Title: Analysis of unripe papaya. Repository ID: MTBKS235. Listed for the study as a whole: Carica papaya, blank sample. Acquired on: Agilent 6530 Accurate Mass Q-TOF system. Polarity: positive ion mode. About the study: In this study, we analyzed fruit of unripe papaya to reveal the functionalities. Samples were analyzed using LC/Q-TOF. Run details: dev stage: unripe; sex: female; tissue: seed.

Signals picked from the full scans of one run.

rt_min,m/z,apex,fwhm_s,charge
0.95,922.010,3.9e4,1,-
0.95,121.051,4.1e3,1,-
1.53,146.163,5.6e3,5,1
1.55,308.215,3.7e3,7,1
1.61,313.919,4.1e3,6,-
1.62,129.021,2.0e4,7,-
1.62,243.000,1.3e4,6,-
1.62,114.986,4.4e3,7,-
1.62,128.024,2.4e4,7,-
1.62,70.980,4.8e3,7,-
1.63,125.985,9.1e4,7,-
1.63,153.032,2.1e4,7,1
1.63,66.019,1.9e4,7,-
1.63,227.984,4.6e3,6,-
1.63,69.983,3.7e3,7,-
1.63,239.964,3.2e4,6,-
1.63,183.962,2.5e4,6,-
1.63,152.035,2.4e4,7,-
1.63,185.064,1.8e4,7,-
1.63,226.986,9.4e3,6,-
1.63,184.023,7.0e3,7,-
1.63,284.027,7.0e3,5,1
1.63,83.034,6.9e3,6,-
1.63,426.902,6.3e3,6,-
1.63,423.950,4.6e3,5,-
1.63,410.919,4.3e3,6,-
1.63,127.023,1.3e5,7,-
1.63,182.961,8.6e4,6,-
1.63,84.959,8.2e4,7,-
1.63,168.049,7.3e4,7,1
1.63,198.938,6.0e4,6,-
1.63,224.988,5.0e4,6,-
1.63,112.006,4.6e4,7,1
1.63,265.013,3.2e4,6,-
1.63,282.028,1.9e4,6,-
1.63,68.982,1.7e4,7,-
1.63,214.914,1.6e4,6,-
1.63,241.999,1.5e4,6,-
1.63,256.979,1.5e4,6,-
1.63,398.902,1.0e4,5,-
1.63,384.923,9.0e3,5,-
1.63,67.020,5.5e3,7,-
1.63,269.946,5.4e3,6,-
1.63,314.916,4.8e3,6,1
1.63,138.971,3.8e3,6,-
1.63,640.876,3.7e3,5,-
1.64,110.008,2.5e5,7,-
1.64,223.987,1.6e5,6,-
1.64,241.001,4.0e4,6,-
1.64,184.959,2.6e4,6,1
1.64,312.918,1.4e4,6,-
1.64,267.012,1.2e4,6,1
1.64,382.924,1.1e4,5,-
1.64,268.946,1.1e4,6,-
1.64,200.937,9.8e3,6,-
1.64,283.029,7.2e3,6,-
1.64,270.944,6.1e3,6,-
1.64,400.900,5.7e3,6,-
1.64,442.876,5.7e3,5,-
1.64,68.016,5.5e3,7,-
1.64,299.042,5.0e3,6,-
1.64,151.034,1.3e5,7,-
1.64,225.985,5.0e4,6,-
1.64,111.009,4.8e4,7,-
1.64,266.014,1.2e4,6,-
1.64,255.938,7.3e3,8,-
1.64,296.941,5.8e3,6,-
1.64,399.904,4.5e3,5,-
1.64,186.065,4.0e3,7,-
1.64,440.964,4.0e3,5,-
1.64,428.898,3.7e3,5,-
1.64,442.958,3.7e3,5,-
1.65,143.000,5.3e4,7,1
1.65,199.940,1.1e4,6,-
1.65,383.926,6.8e3,5,-
1.65,328.895,6.3e3,6,1
1.65,272.951,4.5e3,7,-
1.65,385.922,4.3e3,5,-
1.65,167.011,5.5e3,7,-
1.66,284.924,4.0e3,6,-
1.70,131.128,1.4e4,6,1
1.71,145.143,7.3e3,5,-
1.73,309.163,5.8e3,4,-
1.74,147.111,5.4e4,4,1
1.74,158.965,5.5e3,6,-
1.74,130.085,1.8e4,4,1
1.74,188.174,5.0e3,6,-
1.75,102.054,2.0e4,5,-
1.75,110.068,4.6e3,3,-
1.75,326.124,3.7e3,4,-
1.75,164.072,7.9e4,5,1
1.75,156.075,5.5e4,3,1
1.76,175.117,8.8e4,3,1
1.77,189.158,4.5e4,6,1
1.78,231.986,5.8e3,4,-
1.79,213.073,1.0e4,5,1
1.79,320.863,7.5e3,4,1
1.79,251.028,1.1e4,4,1
1.80,227.112,4.4e3,5,1
1.80,140.009,4.3e3,6,-
1.81,526.752,6.9e3,3,1
1.81,442.791,5.1e3,3,-
1.81,294.841,4.1e3,3,-
1.81,290.845,1.0e5,3,1
1.81,122.923,8.9e4,3,1
1.81,206.884,5.1e4,3,1
1.81,542.727,4.8e4,3,1
1.81,458.766,3.3e4,3,1
1.81,374.806,8.6e3,3,-
1.81,710.648,6.9e3,3,1
1.81,274.871,6.6e3,3,-
1.81,546.724,5.9e3,3,-
1.81,794.610,5.2e3,3,-
1.81,796.614,4.8e3,1,-
1.81,878.572,4.2e3,2,1
1.82,626.687,1.1e4,2,1
1.83,544.808,1.3e4,1,-
1.83,218.040,2.4e4,4,-
1.83,628.771,1.7e4,2,1
1.83,460.850,1.6e4,2,1
1.83,546.807,5.5e3,2,-
1.84,292.931,2.9e4,2,1
1.84,376.892,1.8e4,2,1
1.84,266.157,1.1e4,3,1
1.84,380.091,1.0e4,5,-
1.84,714.819,5.5e3,1,-
1.84,462.937,1.1e4,1,-
1.84,546.899,9.5e3,1,-
1.84,548.896,4.2e3,1,-
1.84,306.947,4.0e3,1,-
1.85,208.970,1.2e5,2,1
1.85,262.066,9.2e3,3,1
1.85,632.947,5.1e3,1,-
1.85,476.954,4.7e3,1,-
1.85,224.985,4.2e3,2,-
1.85,192.996,3.7e3,2,-
1.85,378.978,7.8e4,1,1
1.85,392.994,2.4e4,1,1
1.85,222.986,2.3e4,2,-
1.85,548.987,1.7e4,1,1
1.85,563.002,9.1e3,1,1
1.85,718.995,7.4e3,1,-
1.85,733.010,5.6e3,1,-
1.85,296.066,5.1e3,1,-
1.85,325.037,5.0e3,2,-
1.86,171.015,5.6e4,2,1
1.86,185.031,6.1e4,2,1
1.86,180.085,1.8e4,3,1
1.86,167.020,6.6e3,2,-
1.86,155.041,3.7e3,3,-
1.87,162.074,3.0e4,3,1
1.87,342.136,1.6e4,3,1
1.87,222.027,8.0e3,3,-
1.87,206.100,4.9e3,3,1
1.87,224.110,1.5e4,3,1
1.87,287.081,1.1e4,4,1
1.87,419.133,8.1e3,3,1
1.88,433.149,9.9e3,4,-
1.88,319.030,5.8e3,5,-
1.88,304.147,4.7e3,4,1
1.88,333.064,1.6e4,3,-
1.88,435.131,4.2e3,4,-
1.88,268.100,4.3e3,2,-
1.89,133.059,9.1e5,5,-
1.89,87.055,6.5e4,5,-
1.89,134.059,5.1e4,6,1
1.89,116.033,4.8e4,5,1
1.90,74.023,1.3e4,6,1
1.90,463.148,5.4e3,5,-
1.90,284.078,4.0e3,7,-
1.90,184.071,4.5e4,5,-
1.90,88.042,1.0e4,6,-
1.90,301.096,7.0e3,5,-
1.90,347.079,5.7e3,4,-
1.90,449.140,4.2e3,3,-
1.90,243.181,2.7e4,3,1
1.90,104.106,9.1e3,3,1
1.90,447.164,6.5e3,4,-
1.91,295.111,8.3e4,6,1
1.91,84.044,5.3e4,6,-
1.91,315.112,4.7e3,4,1
1.91,147.075,1.6e6,6,-
1.91,130.049,9.5e5,6,1
1.91,101.070,9.2e3,6,-
1.91,739.254,3.8e3,5,1
1.92,277.102,1.7e4,7,-
1.92,149.077,1.5e4,6,-
1.92,258.108,8.4e3,6,-
1.92,203.147,5.8e3,8,-
1.93,259.091,1.0e4,7,-
1.94,252.105,6.7e3,7,-
1.94,335.089,4.3e3,4,1
1.95,120.064,3.5e4,6,-
1.95,102.054,8.3e3,7,1
1.95,74.059,6.7e3,6,1
1.95,311.129,4.5e3,7,-
1.95,309.126,1.4e5,6,-
1.95,511.157,7.8e3,3,1
1.95,262.100,7.3e3,7,-
1.95,234.096,4.3e3,7,-
